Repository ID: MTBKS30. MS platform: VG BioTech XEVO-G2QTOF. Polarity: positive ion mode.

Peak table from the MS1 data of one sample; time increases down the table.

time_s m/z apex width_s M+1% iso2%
134 148.064 1.3e2 4 - -
135 84.045 1.8e2 2 - -
135 252.136 1.3e2 2 - -
135 182.959 1.3e2 2 - -
135 147.044 1.3e2 5 - -
135 163.039 3.8e2 8 - -
135 188.128 3.2e2 3 - -
135 142.122 2.2e2 2 - -
135 138.053 1.8e2 2 - -
135 180.088 1.2e2 3 - -
136 171.995 2.4e2 2 - -
136 130.049 1.9e2 5 - -
136 159.965 1.4e2 4 - -
136 129.018 1.7e2 6 - -
136 98.985 1.3e2 2 - -
137 149.059 3.0e2 4 - -
137 605.221 1.4e2 3 - -
137 154.989 2.0e2 6 - -
137 103.053 1.8e2 3 - -
137 182.966 1.8e2 3 - -
137 139.004 1.3e2 4 - -
137 138.091 1.5e2 2 - -
137 89.507 1.5e2 3 - -
137 180.084 1.2e2 3 - -
138 158.072 3.0e2 2 - -
138 517.162 2.6e2 2 - -
138 127.075 1.3e2 2 - -
138 121.065 1.3e2 4 - -
138 114.971 1.2e2 4 - -
139 121.087 2.2e2 4 - -
139 96.961 1.3e2 6 - -
139 127.074 1.7e2 3 - -
139 199.986 1.6e2 3 - -
139 171.992 3.0e2 6 - -
139 165.055 1.9e2 2 - -
139 129.054 1.3e2 3 - -
139 181.089 1.2e2 4 - -
140 237.088 3.2e2 2 - -
140 98.983 1.6e2 7 - -
140 137.986 1.5e2 3 - -
140 147.933 1.4e2 3 - -
142 143.039 1.7e2 5 - -
142 307.085 2.4e2 6 - -
143 110.019 2.8e2 5 - -
143 171.988 1.8e2 2 - -
143 102.013 1.5e2 8 - -
143 111.020 3.8e2 7 - -
143 307.080 1.9e2 2 - -
143 130.010 1.7e2 10 - -
143 155.071 1.4e2 2 - -
143 230.944 1.3e2 2 - -
143 384.114 1.9e2 3 - -
144 169.977 3.2e2 19 - -
144 113.966 1.4e2 2 - -
144 130.048 2.1e2 3 - -
144 159.959 1.8e2 2 - -
144 199.987 1.4e2 2 - -
144 184.985 1.8e2 4 - -
145 169.974 3.2e2 2 - -
145 221.126 2.8e2 2 - -
145 279.135 1.4e2 2 - -
145 419.132 2.7e2 2 - -
145 112.017 1.4e2 3 - -
145 299.142 1.4e2 2 - -
145 199.991 1.4e2 3 - -
145 111.983 1.3e2 8 - -
146 533.137 1.2e2 2 - -
146 202.109 2.8e2 2 - -
146 258.072 1.3e2 1 - -
146 158.084 3.5e2 7 - -
146 660.163 1.8e2 6 - -
146 252.148 1.3e2 3 - -
147 481.203 3.7e2 5 - -
147 689.167 2.7e2 7 - -
147 726.225 2.2e2 4 - -
147 382.063 2.1e2 6 40 -
147 531.111 1.2e2 6 - -
148 710.192 3.6e2 5 - -
148 135.044 1.8e2 5 - -
148 661.174 1.5e2 4 - -
148 353.093 1.5e2 2 - -
148 748.142 1.4e2 4 - -
148 177.056 1.4e2 6 - -
148 110.521 1.3e2 2 - -
148 156.966 1.2e2 2 - -
148 327.107 3.9e2 4 - -
148 518.126 2.9e2 3 - -
148 531.125 1.8e2 6 - -
148 273.071 1.6e2 5 - -
148 689.152 1.6e2 6 - -
148 245.078 1.3e2 3 - -
148 111.044 1.2e2 5 - -
149 747.157 4.1e2 5 38 -
149 341.068 3.9e2 6 - -
149 393.053 3.3e2 3 - -
149 736.158 2.4e2 4 - -
149 354.094 2.2e2 5 - -
149 323.058 1.8e2 4 - -
149 711.211 1.3e2 3 - -
151 341.061 2.6e2 5 - -
151 181.051 2.2e2 5 - -
151 151.038 2.2e2 5 - -
151 193.072 2.1e2 5 - -
151 157.049 2.0e2 3 - -
151 229.158 1.2e2 3 - -
151 320.168 3.2e2 4 - -
151 762.106 2.2e2 4 - -
151 179.033 2.1e2 5 - -
151 381.056 1.7e2 5 - -
151 141.955 1.8e2 2 - -
151 169.083 1.5e2 5 - -
152 113.963 2.2e2 3 - -
152 710.217 2.1e2 5 - -
152 171.149 1.6e2 2 - -
152 158.000 3.2e2 3 - -
152 708.191 2.7e2 1 - -
152 186.954 2.3e2 5 - -
152 229.154 3.5e2 2 - -
152 307.081 2.2e2 1 - -
152 660.174 1.3e2 1 - -
153 148.060 2.0e2 2 - -
153 115.077 1.7e2 3 - -
153 143.036 1.6e2 6 - -
153 762.112 1.4e2 1 - -
153 146.116 1.4e2 2 - -
153 709.172 1.3e2 3 - -
153 158.008 2.3e2 3 - -
153 98.985 1.7e2 4 - -
153 199.990 1.6e2 3 - -
153 517.115 3.1e2 1 - -
153 171.993 3.0e2 5 - -
153 308.096 2.4e2 3 - -
153 689.191 1.8e2 2 - -
153 111.985 1.3e2 2 - -
154 105.073 1.3e2 3 - -
154 308.090 2.8e2 2 - -
154 169.981 2.7e2 3 - -
154 337.091 2.2e2 2 - -
154 122.096 2.1e2 2 - -
154 154.991 2.0e2 2 - -
154 139.039 2.8e2 3 - -
154 342.216 2.2e2 3 - -
154 167.112 1.4e2 1 - -
155 148.059 2.2e2 1 - -
155 708.183 1.4e2 2 - -
155 710.195 1.8e2 2 - -
155 164.044 1.8e2 3 - -
155 149.929 1.3e2 3 - -
155 102.012 1.2e2 7 - -
155 142.123 2.0e2 2 - -
155 113.060 3.9e2 2 - -
155 135.099 1.9e2 1 - -
155 307.080 1.3e2 2 - -
156 130.008 2.3e2 4 - -
156 518.128 1.7e2 2 - -
156 139.074 1.8e2 2 - -
156 691.172 1.6e2 2 - -
156 375.106 2.2e2 2 - -
156 112.021 2.0e2 2 - -
156 184.988 1.4e2 2 - -
156 518.145 1.8e2 2 - -
157 169.978 2.6e2 1 - -
157 156.966 1.5e2 3 - -
157 141.958 3.1e2 10 - -
157 499.127 2.6e2 1 - -
157 156.102 2.2e2 3 - -
157 89.508 1.4e2 2 - -
157 199.988 2.2e2 3 - -
157 115.075 1.9e2 6 - -
157 154.991 1.5e2 4 - -
157 127.075 1.3e2 4 - -
157 333.095 1.3e2 3 - -
157 229.157 3.1e2 7 - -
157 308.084 3.1e2 2 - -
157 447.115 1.6e2 2 - -
157 153.091 1.3e2 14 - -
158 325.074 1.9e2 6 - -
158 171.994 3.0e2 2 - -
158 515.106 1.7e2 1 - -
158 363.104 1.2e2 1 - -
158 130.968 2.8e2 4 - -
158 193.073 2.2e2 6 - -
159 449.052 3.9e2 7 - -
159 157.049 3.0e2 9 - -
159 129.054 2.7e2 4 - -
159 409.013 1.5e2 3 - -
159 377.079 1.3e2 6 - -
161 266.163 2.5e2 7 - -
161 335.070 2.1e2 8 - -
161 186.055 2.0e2 6 - -
162 135.043 3.9e2 5 - -
162 1471.289 3.2e2 4 - -
162 601.082 2.7e2 7 - -
162 266.152 2.7e2 3 - -
162 728.665 2.1e2 7 - -
162 707.159 1.7e2 6 - -
162 710.216 1.6e2 8 - -
162 1473.306 1.6e2 4 - -
162 731.179 1.5e2 6 - -
162 708.175 1.2e2 6 - -
163 763.099 2.6e2 7 34 -
163 709.170 1.6e2 4 - -
163 455.030 1.4e2 6 - -
163 710.187 1.4e2 5 - -
164 394.055 3.3e2 6 - -
164 139.040 2.6e2 7 - -
164 871.232 2.0e2 3 - -
165 307.080 2.1e2 4 - -
165 408.008 2.0e2 11 - -
165 447.109 1.9e2 5 - -
165 692.177 2.5e2 7 - -
165 354.085 2.0e2 7 - -
165 689.165 1.8e2 9 - -
165 151.040 1.6e2 9 - -
165 551.629 1.5e2 2 - -
165 705.166 1.4e2 13 - -
165 374.072 1.4e2 3 - -
165 498.021 1.4e2 7 - -
166 709.215 2.6e2 5 - -
166 705.180 1.6e2 9 - -
166 182.985 2.7e2 7 - -
166 454.016 1.6e2 3 - -
166 351.071 1.4e2 3 - -
167 154.990 1.5e2 7 - -
169 142.123 2.2e2 6 - -
169 113.965 1.7e2 6 - -
169 162.057 1.6e2 5 - -
169 112.017 1.4e2 7 - -
169 134.037 1.3e2 4 - -
169 162.052 1.4e2 2 - -
170 114.092 3.0e2 5 - -
170 209.091 1.5e2 3 - -
170 171.992 1.4e2 6 - -
170 98.985 1.4e2 5 - -
170 186.955 2.9e2 14 - -
170 691.173 1.9e2 3 - -
171 337.094 1.7e2 5 - -
171 137.058 1.4e2 3 - -
171 341.088 3.8e2 5 - -
171 128.950 3.4e2 6 - -
171 356.101 2.0e2 1 - -
171 190.085 1.7e2 2 - -
171 692.208 1.5e2 1 - -
171 111.019 3.5e2 5 - -
172 341.081 2.8e2 2 - -
172 171.991 2.4e2 5 - -
172 308.097 1.9e2 4 - -
172 113.059 1.3e2 3 - -
172 281.106 2.5e2 2 - -
172 158.081 1.4e2 1 - -
172 148.058 1.5e2 4 - -
173 202.952 3.4e2 14 - -
173 143.038 1.9e2 2 - -
173 141.088 1.4e2 8 - -
173 177.052 1.3e2 9 - -
173 811.151 1.3e2 2 - -
174 169.975 2.7e2 5 - -
174 709.218 1.7e2 5 - -
174 159.966 1.6e2 3 - -
174 283.179 1.6e2 3 - -
175 146.060 2.1e2 3 - -
175 826.143 1.2e2 6 - -
175 517.143 1.7e2 3 - -
175 916.126 1.3e2 3 - -
175 709.192 3.4e2 4 - -
175 691.186 3.1e2 7 - -
175 517.135 2.5e2 6 - -
175 147.932 1.6e2 4 - -
176 515.107 1.8e2 4 - -
176 517.122 1.4e2 5 - -
177 611.160 3.8e2 4 - -
177 130.050 2.2e2 5 - -
177 137.059 1.7e2 3 - -
177 190.087 1.6e2 4 - -
177 333.044 1.6e2 8 - -
177 148.057 1.5e2 3 - -
177 303.053 1.4e2 3 - -
177 935.278 1.3e2 4 - -
177 386.205 1.2e2 5 - -
177 705.161 1.2e2 5 - -
178 182.983 2.4e2 7 - -
178 113.963 1.8e2 3 - -
178 127.075 1.8e2 4 - -
178 98.984 1.5e2 5 - -
179 515.116 1.6e2 4 - -
179 611.173 1.3e2 2 - -
179 169.979 2.6e2 6 - -
180 149.930 1.5e2 5 - -
180 190.091 1.4e2 3 - -
181 186.957 3.6e2 3 - -
181 130.007 1.8e2 7 - -
181 319.151 1.6e2 3 - -
181 709.187 1.4e2 4 - -
181 141.954 1.2e2 4 - -
181 130.158 2.9e2 4 - -
181 147.932 1.2e2 7 - -
183 169.087 1.9e2 5 - -
183 398.085 1.9e2 3 - -
183 919.268 1.3e2 5 - -
184 356.110 1.4e2 7 - -
184 209.116 1.2e2 3 - -
184 393.063 1.9e2 7 - -
184 810.142 1.7e2 6 - -
184 353.084 1.5e2 6 - -
184 154.994 1.4e2 4 - -
184 707.188 1.3e2 4 - -
186 172.077 2.1e2 4 - -
186 184.987 1.4e2 3 - -
186 142.122 1.4e2 8 - -
186 920.286 1.3e2 6 - -
187 327.200 2.0e2 2 - -
187 356.103 2.7e2 4 - -
187 181.049 2.3e2 9 - -
188 761.219 1.5e2 3 - -
188 131.070 2.8e2 4 - -
188 900.136 2.0e2 3 - -
188 426.232 1.9e2 3 - -
189 596.171 2.1e2 4 - -
189 325.049 2.0e2 7 - -
189 406.071 1.8e2 8 - -
189 143.039 1.7e2 8 - -
189 166.055 1.3e2 5 - -
189 372.166 2.3e2 2 - -
189 171.990 1.8e2 2 - -
189 308.096 1.8e2 8 - -
189 596.164 1.6e2 4 - -
190 353.090 2.2e2 5 - -
190 308.091 2.2e2 7 - -
191 811.140 1.6e2 6 - -
191 199.991 1.4e2 7 - -
191 169.974 2.1e2 4 - -
191 148.057 1.7e2 4 - -
191 167.104 1.4e2 3 - -
192 171.994 2.2e2 5 - -
192 182.987 2.1e2 4 - -
193 202.954 2.4e2 5 - -
193 517.146 1.3e2 5 - -
194 145.026 2.0e2 5 - -
195 368.111 3.2e2 3 - -
195 182.982 2.7e2 3 - -
195 127.075 3.3e2 7 - -
195 224.550 1.4e2 3 - -
195 102.012 1.3e2 5 - -
196 130.006 2.5e2 3 - -
196 709.192 2.0e2 2 - -
196 112.017 1.5e2 6 - -
196 147.930 1.5e2 4 - -
196 408.179 3.4e2 2 - -
196 202.951 2.6e2 3 - -
196 456.080 1.9e2 1 - -
196 199.984 1.8e2 2 - -
196 190.959 1.4e2 2 - -
196 148.057 1.4e2 3 - -
196 457.072 1.4e2 2 - -
196 149.929 1.4e2 7 - -
196 448.228 1.3e2 2 - -
196 448.215 2.6e2 2 - -
196 443.122 1.4e2 1 - -
196 141.961 1.3e2 5 - -
197 110.020 3.4e2 3 - -
197 456.071 1.8e2 3 - -
197 449.209 1.2e2 2 - -
197 325.139 2.7e2 4 - -
197 295.109 1.8e2 2 - -
197 171.993 2.4e2 2 - -
197 202.947 2.1e2 3 - -
197 409.179 1.9e2 2 - -
197 611.162 1.2e2 3 - -
197 355.107 1.2e2 2 - -
198 371.226 2.2e2 3 - -
198 395.065 2.2e2 1 - -
198 420.174 2.1e2 2 - -
198 758.224 1.8e2 1 - -
198 167.106 1.7e2 2 - -
198 388.259 1.5e2 2 - -
198 148.063 1.4e2 3 - -
198 409.199 1.2e2 2 - -
198 949.265 2.3e2 3 - -
198 182.085 1.3e2 3 - -
198 302.125 1.7e2 2 - -
198 112.017 3.4e2 5 - -
198 165.054 2.1e2 2 - -
199 293.117 2.6e2 2 - -
199 517.127 1.3e2 5 - -
199 147.043 3.6e2 1 - -
199 156.968 1.2e2 2 - -
199 202.955 2.3e2 3 - -
199 171.106 1.9e2 1 - -
199 141.955 1.7e2 1 - -
199 143.038 1.6e2 7 - -
199 111.987 1.2e2 3 - -
199 758.238 1.2e2 2 - -
200 374.154 1.2e2 3 - -
200 171.096 1.6e2 1 - -
200 165.090 1.2e2 4 - -
200 154.993 1.5e2 7 - -
200 111.043 1.2e2 2 - -
200 757.244 2.9e2 3 - -
200 175.058 1.5e2 1 - -
201 157.050 2.1e2 3 - -
